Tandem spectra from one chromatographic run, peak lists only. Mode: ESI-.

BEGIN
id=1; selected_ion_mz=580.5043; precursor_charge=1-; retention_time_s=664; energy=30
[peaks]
281.249:41%; 282.252:38%; 282.280:49%;
283.264:98%; 284.267:100%; 295.228:75%;
296.231:89%; 297.243:37%; 504.478:87%;
534.489:47%
END

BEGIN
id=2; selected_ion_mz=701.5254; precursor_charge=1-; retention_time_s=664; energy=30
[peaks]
78.959:18%; 85.028:5%; 140.011:100%;
225.815:5%; 240.070:6%; 279.234:5%;
287.995:6%; 297.953:5%; 598.442:7%;
701.524:95%
END

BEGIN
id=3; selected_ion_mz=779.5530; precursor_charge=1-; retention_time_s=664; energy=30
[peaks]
148.829:62%; 148.839:56%; 148.848:47%;
168.043:86%; 253.217:100%; 254.220:63%;
255.222:34%; 282.252:33%; 719.567:88%;
729.557:73%
END

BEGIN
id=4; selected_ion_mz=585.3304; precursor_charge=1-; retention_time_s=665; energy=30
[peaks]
159.084:100%
END

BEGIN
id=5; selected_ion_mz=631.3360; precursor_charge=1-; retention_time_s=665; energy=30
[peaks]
159.084:100%
END

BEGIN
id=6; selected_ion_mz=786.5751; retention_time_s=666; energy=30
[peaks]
78.959:9%; 152.996:43%; 279.233:42%;
281.248:30%; 283.264:100%; 415.226:6%;
417.241:7%; 419.256:34%; 437.267:19%;
699.497:14%
END

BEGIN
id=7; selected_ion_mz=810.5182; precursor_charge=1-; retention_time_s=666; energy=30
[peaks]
277.217:12%; 278.221:7%; 279.233:100%;
280.236:85%; 281.236:13%; 281.248:34%;
282.252:47%; 283.254:19%; 407.142:7%;
742.530:13%
END

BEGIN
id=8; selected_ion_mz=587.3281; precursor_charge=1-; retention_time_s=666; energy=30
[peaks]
159.084:100%; 160.089:12%; 161.081:18%
END

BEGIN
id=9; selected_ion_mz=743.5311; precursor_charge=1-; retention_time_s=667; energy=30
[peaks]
140.011:5%; 277.218:8%; 278.221:14%;
279.233:74%; 280.236:100%; 281.236:47%;
281.250:14%; 282.254:47%; 283.254:36%;
284.255:9%
END

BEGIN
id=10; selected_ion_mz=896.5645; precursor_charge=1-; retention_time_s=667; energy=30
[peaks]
112.985:100%; 279.233:4%; 281.248:4%
END

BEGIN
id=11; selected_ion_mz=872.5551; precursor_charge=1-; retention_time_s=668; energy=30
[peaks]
89.024:7%; 112.985:100%; 113.989:10%;
134.159:4%; 167.114:4%; 279.233:11%;
281.249:5%; 460.829:4%; 711.367:4%;
722.197:5%
END

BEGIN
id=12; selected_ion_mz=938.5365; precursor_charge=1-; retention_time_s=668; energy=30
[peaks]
112.985:100%; 216.149:5%; 339.677:5%;
365.206:6%; 406.850:6%; 475.115:5%;
511.506:6%; 684.819:5%; 809.861:6%
END

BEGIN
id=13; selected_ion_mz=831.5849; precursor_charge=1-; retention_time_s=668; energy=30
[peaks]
148.837:4%; 168.043:5%; 279.233:76%;
280.236:100%; 281.248:57%; 282.252:97%;
283.255:52%; 284.258:15%; 507.323:4%;
771.564:22%
END

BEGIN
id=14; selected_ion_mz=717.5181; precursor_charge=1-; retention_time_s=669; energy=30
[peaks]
157.947:5%; 255.233:32%; 256.236:28%;
257.239:22%; 279.233:76%; 280.236:100%;
281.239:59%; 282.240:23%; 411.317:5%;
487.435:5%
END

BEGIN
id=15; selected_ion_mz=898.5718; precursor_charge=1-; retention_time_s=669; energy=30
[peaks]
112.985:100%; 113.989:8%
END

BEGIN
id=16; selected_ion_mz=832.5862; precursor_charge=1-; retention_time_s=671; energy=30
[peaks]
279.233:61%; 280.236:100%; 281.239:51%;
281.250:27%; 282.253:86%; 283.255:50%;
284.257:19%; 285.260:8%; 558.748:7%;
772.566:26%
END

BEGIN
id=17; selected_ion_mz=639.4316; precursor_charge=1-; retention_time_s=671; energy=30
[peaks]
86.902:2%; 377.189:2%; 423.420:29%;
441.151:2%; 453.766:2%; 582.281:2%;
639.430:100%
END

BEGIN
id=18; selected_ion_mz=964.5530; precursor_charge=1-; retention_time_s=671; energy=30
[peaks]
112.985:100%; 281.249:4%; 407.311:4%
END

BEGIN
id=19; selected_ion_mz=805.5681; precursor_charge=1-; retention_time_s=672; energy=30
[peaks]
255.233:32%; 256.236:33%; 257.239:21%;
258.241:5%; 279.233:74%; 280.236:100%;
281.239:59%; 282.241:16%; 482.316:5%;
745.547:18%
END

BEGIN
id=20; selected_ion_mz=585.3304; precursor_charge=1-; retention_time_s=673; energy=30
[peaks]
159.084:100%
END

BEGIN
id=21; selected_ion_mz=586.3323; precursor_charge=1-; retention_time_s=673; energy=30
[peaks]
159.084:100%; 160.083:4%; 160.088:13%;
540.502:5%
END

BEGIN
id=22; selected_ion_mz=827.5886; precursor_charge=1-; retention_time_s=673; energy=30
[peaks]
279.233:100%; 280.236:64%; 281.249:6%;
767.543:8%
END

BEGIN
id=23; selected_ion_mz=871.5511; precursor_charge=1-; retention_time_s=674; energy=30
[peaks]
112.985:100%; 279.233:4%
END

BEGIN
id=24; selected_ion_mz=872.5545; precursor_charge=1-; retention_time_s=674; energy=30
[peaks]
89.024:6%; 112.985:100%; 113.989:12%;
114.989:6%; 222.805:5%; 279.232:8%;
281.249:6%; 300.806:5%; 407.050:5%;
845.803:5%
END

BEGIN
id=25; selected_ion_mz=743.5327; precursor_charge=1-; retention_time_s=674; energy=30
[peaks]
277.218:23%; 278.221:26%; 279.234:58%;
280.236:100%; 281.237:54%; 282.254:50%;
283.253:25%; 285.270:9%; 517.777:7%;
743.531:7%
END

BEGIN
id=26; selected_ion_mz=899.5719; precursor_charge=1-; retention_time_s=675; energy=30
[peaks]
102.994:15%; 112.986:100%; 114.990:26%;
245.725:15%; 329.947:14%; 406.733:15%;
490.272:15%; 815.071:16%; 819.105:15%;
880.064:17%
END

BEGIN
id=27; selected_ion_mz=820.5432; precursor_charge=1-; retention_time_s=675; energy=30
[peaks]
279.233:100%; 280.236:14%; 281.249:88%;
282.252:15%; 283.255:5%; 768.554:7%;
770.559:4%
END

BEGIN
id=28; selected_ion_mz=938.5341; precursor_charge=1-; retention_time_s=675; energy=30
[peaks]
112.985:100%; 152.994:4%; 190.223:5%;
485.740:5%
END

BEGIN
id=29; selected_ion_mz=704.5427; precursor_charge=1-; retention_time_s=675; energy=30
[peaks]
78.959:17%; 140.012:70%; 148.809:8%;
148.818:11%; 148.828:20%; 148.838:23%;
148.847:15%; 148.856:9%; 148.865:7%;
704.544:100%
END

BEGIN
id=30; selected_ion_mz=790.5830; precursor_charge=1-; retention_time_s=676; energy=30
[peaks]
78.959:10%; 168.043:46%; 169.046:4%;
241.217:17%; 281.249:21%; 729.553:6%;
730.558:100%
END

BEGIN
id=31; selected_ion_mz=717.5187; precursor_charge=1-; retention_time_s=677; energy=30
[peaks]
140.011:13%; 255.232:20%; 256.236:28%;
257.239:16%; 279.233:78%; 280.236:100%;
281.238:61%; 282.240:22%; 306.301:13%;
523.528:13%
END

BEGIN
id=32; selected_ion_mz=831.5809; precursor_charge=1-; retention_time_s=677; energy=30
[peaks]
168.043:5%; 279.233:79%; 280.236:100%;
281.238:26%; 281.249:47%; 282.253:92%;
283.255:53%; 284.258:14%; 507.326:4%;
771.564:24%
END

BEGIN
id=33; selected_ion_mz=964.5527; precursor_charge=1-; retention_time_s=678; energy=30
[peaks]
112.985:100%; 281.249:4%
END

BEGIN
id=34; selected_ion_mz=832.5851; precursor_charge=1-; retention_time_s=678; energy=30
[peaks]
279.233:55%; 280.236:100%; 281.239:47%;
281.250:31%; 282.253:72%; 283.255:61%;
284.257:27%; 410.125:7%; 771.567:8%;
772.565:21%
END

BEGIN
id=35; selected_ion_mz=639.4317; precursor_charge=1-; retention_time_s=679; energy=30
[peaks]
137.855:4%; 187.176:4%; 218.002:3%;
265.023:4%; 423.420:31%; 572.146:4%;
594.174:4%; 639.430:100%
END

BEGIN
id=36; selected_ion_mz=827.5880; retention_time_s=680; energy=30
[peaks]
279.233:100%; 280.236:62%; 281.249:7%;
767.541:5%
END

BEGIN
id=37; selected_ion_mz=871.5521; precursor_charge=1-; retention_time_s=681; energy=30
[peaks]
112.985:100%; 113.989:5%
END

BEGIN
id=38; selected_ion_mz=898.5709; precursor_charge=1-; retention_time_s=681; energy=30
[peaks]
112.985:100%; 113.989:11%; 114.989:5%;
279.232:9%
END

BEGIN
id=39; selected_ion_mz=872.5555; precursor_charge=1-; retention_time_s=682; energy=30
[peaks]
89.024:11%; 112.985:100%; 113.989:10%;
248.825:7%; 279.233:15%; 281.247:7%;
367.325:7%; 407.333:9%; 577.067:7%;
635.908:7%
END

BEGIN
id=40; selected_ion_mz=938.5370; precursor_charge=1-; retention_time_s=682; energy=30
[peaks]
112.985:100%; 185.122:4%; 196.162:4%;
407.263:5%; 739.467:4%; 818.718:4%;
924.405:4%
END

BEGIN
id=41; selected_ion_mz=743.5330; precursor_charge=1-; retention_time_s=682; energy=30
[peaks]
277.217:17%; 278.220:14%; 279.233:100%;
280.237:94%; 281.238:52%; 281.251:16%;
282.253:56%; 283.254:47%; 406.473:11%;
671.794:11%
END

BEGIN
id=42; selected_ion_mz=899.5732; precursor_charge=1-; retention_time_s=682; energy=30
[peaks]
112.985:100%; 114.989:21%; 133.959:14%;
583.551:14%; 631.600:15%; 649.100:17%;
665.637:14%; 741.496:18%; 870.709:15%;
895.180:14%
END

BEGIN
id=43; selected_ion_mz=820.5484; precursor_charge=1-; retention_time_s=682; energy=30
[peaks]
148.814:6%; 148.824:9%; 148.834:13%;
148.844:9%; 148.853:5%; 279.233:100%;
280.236:13%; 281.249:86%; 282.252:10%;
506.327:5%
END

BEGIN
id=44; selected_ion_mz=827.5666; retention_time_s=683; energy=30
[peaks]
279.233:100%; 280.236:64%; 281.248:6%;
767.542:7%
END

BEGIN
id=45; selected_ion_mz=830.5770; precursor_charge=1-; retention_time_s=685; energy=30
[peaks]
168.043:6%; 279.233:100%; 280.236:100%;
281.250:79%; 282.252:93%; 283.254:34%;
770.561:20%
END

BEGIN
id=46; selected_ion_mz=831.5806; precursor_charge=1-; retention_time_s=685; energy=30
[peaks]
168.043:6%; 279.233:75%; 280.236:100%;
281.238:27%; 281.249:45%; 282.253:87%;
283.255:47%; 284.257:12%; 771.564:18%
END

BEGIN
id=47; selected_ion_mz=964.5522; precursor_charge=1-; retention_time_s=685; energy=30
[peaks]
112.985:100%; 180.973:4%
END

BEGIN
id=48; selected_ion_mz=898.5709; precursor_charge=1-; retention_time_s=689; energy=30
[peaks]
88.112:6%; 112.985:100%; 113.989:10%;
181.049:6%; 279.233:10%; 281.248:9%;
421.431:6%; 459.759:6%; 784.082:7%
END

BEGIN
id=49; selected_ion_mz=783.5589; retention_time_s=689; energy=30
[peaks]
167.035:27%; 182.058:33%; 219.066:33%;
234.090:23%; 279.233:14%; 287.128:24%;
719.505:14%; 751.531:61%; 768.533:80%;
783.557:100%
END

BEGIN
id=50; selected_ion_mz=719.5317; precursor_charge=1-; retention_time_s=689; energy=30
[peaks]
140.011:7%; 255.233:30%; 256.237:33%;
257.239:20%; 258.241:7%; 281.249:76%;
282.252:100%; 283.255:68%; 284.257:26%;
719.536:6%
END

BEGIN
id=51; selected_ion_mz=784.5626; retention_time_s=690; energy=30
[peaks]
253.217:4%; 255.233:33%; 281.248:100%;
452.278:5%; 716.523:8%; 752.534:7%;
769.537:10%; 784.561:12%
END

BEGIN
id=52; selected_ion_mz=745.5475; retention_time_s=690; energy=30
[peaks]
281.249:66%; 282.252:100%; 283.255:63%;
284.257:21%; 685.529:9%; 745.548:4%
END

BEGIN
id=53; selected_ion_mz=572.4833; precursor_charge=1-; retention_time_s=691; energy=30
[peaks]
86.011:81%; 86.019:80%; 165.091:85%;
193.840:80%; 224.767:100%; 282.208:80%;
314.947:88%; 363.281:80%
END

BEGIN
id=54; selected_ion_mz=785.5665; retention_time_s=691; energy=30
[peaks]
253.217:4%; 255.233:34%; 256.236:23%;
281.249:100%; 282.252:77%; 717.526:16%;
753.536:7%; 770.540:13%; 785.564:10%
END

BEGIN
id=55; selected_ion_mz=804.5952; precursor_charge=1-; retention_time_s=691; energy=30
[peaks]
78.959:10%; 168.043:54%; 169.046:6%;
255.233:38%; 256.236:33%; 257.239:12%;
279.233:93%; 280.236:88%; 281.238:37%;
744.576:100%
END

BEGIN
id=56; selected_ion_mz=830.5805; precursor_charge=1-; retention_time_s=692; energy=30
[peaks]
168.043:5%; 277.217:17%; 278.221:15%;
279.233:100%; 280.236:96%; 281.250:80%;
282.252:89%; 283.253:32%; 284.267:6%;
770.561:24%
END

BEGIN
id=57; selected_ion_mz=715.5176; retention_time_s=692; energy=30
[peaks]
140.012:5%; 255.233:33%; 256.236:21%;
279.233:100%; 280.236:86%
END

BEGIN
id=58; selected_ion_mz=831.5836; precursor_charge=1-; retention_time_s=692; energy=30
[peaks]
277.217:11%; 278.221:14%; 279.233:80%;
280.236:100%; 281.238:30%; 281.249:53%;
282.253:79%; 283.254:53%; 507.325:7%;
771.566:26%
END

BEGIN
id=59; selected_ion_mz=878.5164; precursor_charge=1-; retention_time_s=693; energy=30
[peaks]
279.233:67%; 281.248:100%; 283.264:22%;
478.294:4%; 742.539:41%
END

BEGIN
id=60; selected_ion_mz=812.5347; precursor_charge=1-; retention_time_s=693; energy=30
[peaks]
148.830:16%; 148.841:10%; 279.233:100%;
280.236:86%; 281.250:90%; 282.252:96%;
283.254:29%; 283.265:15%; 284.268:19%;
744.543:25%
END

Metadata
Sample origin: Helicoverpa armigera
Acquired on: Thermo Fusion Tribrid Orbitrap
Medium: artificial diet
Material: whole larvae
Method: negative mode
Treatment: artificial diet (control)
Time: late response (48 h)
Sample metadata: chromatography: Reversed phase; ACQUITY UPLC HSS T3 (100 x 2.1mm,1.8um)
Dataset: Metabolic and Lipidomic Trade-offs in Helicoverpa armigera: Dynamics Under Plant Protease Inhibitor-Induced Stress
